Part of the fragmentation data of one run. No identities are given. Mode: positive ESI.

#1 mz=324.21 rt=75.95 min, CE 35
strong (>30%): 268.13

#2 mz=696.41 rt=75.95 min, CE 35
strong (>30%): 363.32 517.01 677.94 678.97 681.29
medium (5-30%): 212.03 219.01 220.93 255.11 257.22 336.48 369.06 374.15 389.41 408.26 432.31 433.39 451.17 487.47 499.57 511.31 558.50 597.61 616.31 622.27 628.89 635.95 637.87 648.19 649.88 650.62 652.47 653.53 661.73 667.41 696.42

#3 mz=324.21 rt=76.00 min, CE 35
strong (>30%): 268.13

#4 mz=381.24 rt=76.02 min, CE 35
strong (>30%): 363.27
medium (5-30%): 364.20
weak (<5%): 323.24

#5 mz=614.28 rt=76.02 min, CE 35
strong (>30%): 215.19 244.08 347.36 351.29 358.13 478.40 483.61 484.36 493.67 524.69 551.27 554.47 567.60 568.91 578.55 586.49 595.59 596.60 604.25 605.65
medium (5-30%): 295.28 308.91 311.18 325.09 360.21 368.14 370.06 407.27 436.49 466.50 526.51 542.13 565.18 572.44 581.85 583.48

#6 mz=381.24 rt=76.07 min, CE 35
strong (>30%): 363.25
medium (5-30%): 323.06
weak (<5%): 321.24 364.53

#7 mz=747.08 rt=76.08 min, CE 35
strong (>30%): 451.27 453.68 531.42 583.34 599.36 635.51 649.57 673.43 685.55 702.26 710.29 723.47 728.34 729.36
medium (5-30%): 235.00 237.14 283.34 325.41 327.27 390.64 398.87 485.46 490.03 495.16 503.31 505.28 552.88 557.38 587.70 616.68 632.77 637.66 638.45 670.71 688.48 738.42

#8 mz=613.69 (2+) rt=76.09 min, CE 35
strong (>30%): 523.81 595.82
medium (5-30%): 210.00 221.04 241.02 282.89 311.18 367.42 381.26 407.38 437.01 455.10 461.38 473.40 493.99 498.49 499.22 509.49 510.43 515.48 525.77 528.41 533.81 547.28 553.50 554.35 559.00 564.13 566.95 568.02 593.47 596.61 597.30 597.99 604.61 758.26

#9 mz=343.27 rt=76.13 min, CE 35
strong (>30%): 325.21

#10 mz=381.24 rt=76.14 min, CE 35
strong (>30%): 363.22
weak (<5%): 323.10 364.37

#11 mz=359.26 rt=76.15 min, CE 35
strong (>30%): 341.26
medium (5-30%): 251.13 265.27 278.09 323.16
weak (<5%): 253.28 342.10

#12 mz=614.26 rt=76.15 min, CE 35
strong (>30%): 203.38 327.41 554.26 568.44 593.82 596.17
medium (5-30%): 253.26 265.40 269.31 307.49 311.32 331.30 332.28 352.30 371.49 395.41 399.43 411.38 415.19 424.24 424.96 426.25 441.17 482.93 488.10 498.35 508.69 509.46 537.22 559.14 572.24 579.47 590.66 595.35 597.27 602.28

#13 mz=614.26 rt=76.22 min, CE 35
strong (>30%): 215.08 259.27 310.16 332.22 351.32 362.15 366.14 367.31 372.59 429.45 432.98 438.85 443.51 482.65 484.05 495.25 527.48 532.30 554.41 567.85 573.35 576.65 578.22 595.47 596.34 597.10
medium (5-30%): 318.05 336.22 425.47 427.50 435.37 480.22 491.45 550.48 556.41 568.49

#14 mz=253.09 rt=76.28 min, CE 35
strong (>30%): 150.98 151.95
medium (5-30%): 129.07 130.02 153.02 166.02 176.06 180.01 194.04 208.18 212.84 218.14 226.07 236.12 239.09 253.19
weak (<5%): 136.39 162.29 169.24 184.09 188.13 195.07 198.25 212.11 225.15 240.16

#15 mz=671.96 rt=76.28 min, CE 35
strong (>30%): 409.34 411.36 595.31 597.30 635.29 644.88 653.55
medium (5-30%): 239.20 249.23 311.12 320.15 322.28 331.36 337.14 353.13 365.29 369.16 383.22 385.21 397.33 397.94 420.49 423.17 452.37 453.54 477.37 485.28 521.62 551.27 553.40 583.13 611.48 613.10 623.39 639.93 656.57

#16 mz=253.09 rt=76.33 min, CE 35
strong (>30%): 151.00 151.97 226.18 236.11 239.07 252.93
medium (5-30%): 102.96 128.99 129.97 148.08 153.16 168.14 172.08 175.94 180.13 190.15 197.15 206.12 210.10 212.15 218.22 240.07
weak (<5%): 78.78 83.97 96.98 156.06 161.81 168.97 178.18 184.24 207.97 237.28 241.00 245.06

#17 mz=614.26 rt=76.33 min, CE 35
strong (>30%): 307.19 415.33 418.08 467.44 524.26 536.29 548.50 559.82 575.85 588.97 595.96
medium (5-30%): 183.06 253.31 261.05 267.11 283.96 341.46 351.85 366.96 370.14 378.97 389.86 396.91 397.65 439.47 460.89 468.05 472.78 525.66 547.42 556.42 560.45 566.22 573.22 585.74 596.84

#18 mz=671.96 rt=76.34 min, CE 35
strong (>30%): 349.35 374.23 402.35 417.27 423.03 455.22 499.47 539.69 541.52 593.84 597.73 613.11 625.96 640.36 653.31 654.44 655.28
medium (5-30%): 221.19 281.16 294.36 332.26 333.14 364.28 409.38 412.79 425.27 453.19 477.42 479.45 497.23 570.26 577.34 581.95 585.54 614.51 634.98

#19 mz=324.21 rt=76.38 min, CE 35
strong (>30%): 268.13

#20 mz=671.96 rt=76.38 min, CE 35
strong (>30%): 234.12 251.07 325.21 351.20 451.56 479.64 500.16 520.86 565.41 567.52 579.73 582.60 623.25 635.23 653.41 654.51
medium (5-30%): 199.80 211.29 237.17 315.26 383.29 386.23 423.32 426.35 483.51 485.16 505.30 507.27 514.82 525.31 543.29 581.35 588.78 591.39 594.24 637.39

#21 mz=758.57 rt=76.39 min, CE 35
strong (>30%): 281.28 455.45 487.16 496.28 653.30 710.34 712.42 728.31 740.31
medium (5-30%): 251.09 282.27 325.15 341.01 354.32 445.36 485.03 498.12 510.26 557.44 569.54 626.23 628.56 631.48 638.37 640.37 647.14 651.28 695.81 705.33 713.32 721.89 724.51 729.05 734.92

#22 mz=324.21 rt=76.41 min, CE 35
strong (>30%): 268.15

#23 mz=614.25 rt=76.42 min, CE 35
strong (>30%): 353.15 399.46 405.12 422.82 439.96 467.76 499.32 521.22 525.54 554.66 578.41 595.66 599.71
medium (5-30%): 237.05 247.08 306.35 321.05 341.03 348.08 379.00 384.30 415.45 416.28 441.21 453.31 483.30 493.44 509.93 535.39 543.22 553.45 564.23 569.42 579.32 583.88 597.25

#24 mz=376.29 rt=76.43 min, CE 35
strong (>30%): 330.62 341.17 358.28 359.16
medium (5-30%): 118.87 121.14 150.00 150.97 153.12 165.16 167.12 181.03 195.25 197.42 224.15 257.22 259.34 260.25 260.90 263.12 269.68 271.11 285.81 286.88 315.42 316.42 318.60 319.44 327.06 334.72 340.22 345.06 353.48 355.74 356.55
weak (<5%): 256.48

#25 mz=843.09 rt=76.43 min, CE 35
strong (>30%): 562.36 586.44 591.60 594.62 659.53 736.74 738.61 755.34 768.07 785.27 789.35 824.70 834.22
medium (5-30%): 438.42 493.22 505.28 522.99 583.60 589.10 625.68 695.63 770.40 782.52 795.78 809.26

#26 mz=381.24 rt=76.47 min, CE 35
strong (>30%): 363.25

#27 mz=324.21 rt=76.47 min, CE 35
strong (>30%): 268.16

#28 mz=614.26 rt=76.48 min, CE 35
strong (>30%): 305.29 595.79 597.84
medium (5-30%): 209.11 221.81 249.16 255.04 294.98 296.21 309.08 315.42 325.57 332.52 353.34 363.31 364.33 372.26 380.90 393.31 399.41 407.40 416.38 459.26 467.29 494.22 501.57 512.42 527.53 539.18 550.58 554.76 568.17 569.00 579.29 582.09 596.70

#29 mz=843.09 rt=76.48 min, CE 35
strong (>30%): 627.00 725.71 822.81 823.98 825.65 834.43
medium (5-30%): 316.07 407.33 463.39 513.18 584.40 641.41 646.27 648.03 653.47 664.65 670.56 701.31 735.43

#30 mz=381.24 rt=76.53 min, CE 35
strong (>30%): 363.27
medium (5-30%): 323.23

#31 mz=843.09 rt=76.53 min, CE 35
strong (>30%): 273.10 292.34 443.23 465.26 475.31 493.60 507.40 524.59 578.63 596.39 612.33 668.24 682.32 684.20 767.79 783.53 797.91 804.30 806.98 824.54 830.94
medium (5-30%): 278.07 293.13 415.36 463.23 561.03 599.37 671.40 728.82 754.88 825.58

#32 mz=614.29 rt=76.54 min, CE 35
strong (>30%): 423.23 433.47 468.44 578.90 590.14 596.27 597.25
medium (5-30%): 213.14 217.73 237.09 243.86 251.27 267.12 277.21 285.13 286.40 311.24 322.05 329.91 353.12 359.57 369.17 386.34 392.45 431.24 444.26 454.50 465.06 466.25 498.37 514.32 521.05 539.21 556.49 569.58 585.65

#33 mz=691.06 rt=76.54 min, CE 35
strong (>30%): 365.15 499.54 517.47 544.74 617.26 655.26 672.67 673.34
medium (5-30%): 216.31 312.31 325.39 377.37 412.53 431.21 442.34 444.90 455.42 474.77 484.36 500.63 503.80 541.78 559.50 569.53 587.10 588.21 591.86 592.62 603.14 618.27 633.08 643.75 647.26 652.25 661.17 681.85

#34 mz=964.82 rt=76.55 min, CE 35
strong (>30%): 467.31 830.32
medium (5-30%): 726.40 739.76 807.81 904.60 946.12

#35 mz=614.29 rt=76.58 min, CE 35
strong (>30%): 267.07 353.47 384.41 392.22 440.47 448.84 525.36 543.32 555.29 557.96 565.47 567.90 577.60 578.26 579.26 595.57 596.72 597.59 604.56 605.24
medium (5-30%): 265.37 309.12 311.18 316.07 321.45 336.40 359.25 387.47 414.06 424.25 426.34 456.21 465.57 505.28 584.59 614.03

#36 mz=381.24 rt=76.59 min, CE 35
strong (>30%): 363.30
weak (<5%): 320.99

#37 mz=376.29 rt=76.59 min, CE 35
strong (>30%): 327.21 341.30 358.22 359.15
medium (5-30%): 120.93 128.78 129.79 130.91 133.05 138.96 147.14 152.75 198.92 203.87 224.00 224.99 249.17 282.16 283.15 284.82 291.24 295.04 299.28 302.34 312.63 316.08 317.83 330.03 332.22 333.30 335.22 338.03 345.09 346.75 366.95 367.75

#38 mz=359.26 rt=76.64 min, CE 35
strong (>30%): 341.20
medium (5-30%): 251.22 265.21 323.29

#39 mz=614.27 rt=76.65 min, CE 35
strong (>30%): 335.01 350.38 365.29 497.11 525.61 539.61 551.17 554.44 564.00 577.75 579.34 595.55 596.36 597.21
medium (5-30%): 182.88 222.98 252.91 255.18 268.54 310.12 318.54 337.09 339.43 353.36 371.53 435.13 445.20 454.06 473.28 482.35 493.60 507.36 523.75 540.39 555.25 604.94

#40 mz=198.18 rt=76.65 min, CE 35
strong (>30%): 68.84 80.79 82.87 92.86 94.92 96.87 99.94 106.98 120.94 127.99
medium (5-30%): 66.89 69.99 70.95 71.91 78.83 81.88 85.04 85.97 95.90 108.97 109.95 110.88 113.97 124.02 125.02 135.06 138.05 139.09 141.81 154.02 156.03 163.07 180.14 181.11
weak (<5%): 90.92 169.78

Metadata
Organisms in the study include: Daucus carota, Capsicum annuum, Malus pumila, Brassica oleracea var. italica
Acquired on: LTQ-FT (Thermo Fisher Scientific)
Sample: isolate: KDRI2022_SE62_KP007; tissue: flesh of fruit; organism: Vitis sp.
Project: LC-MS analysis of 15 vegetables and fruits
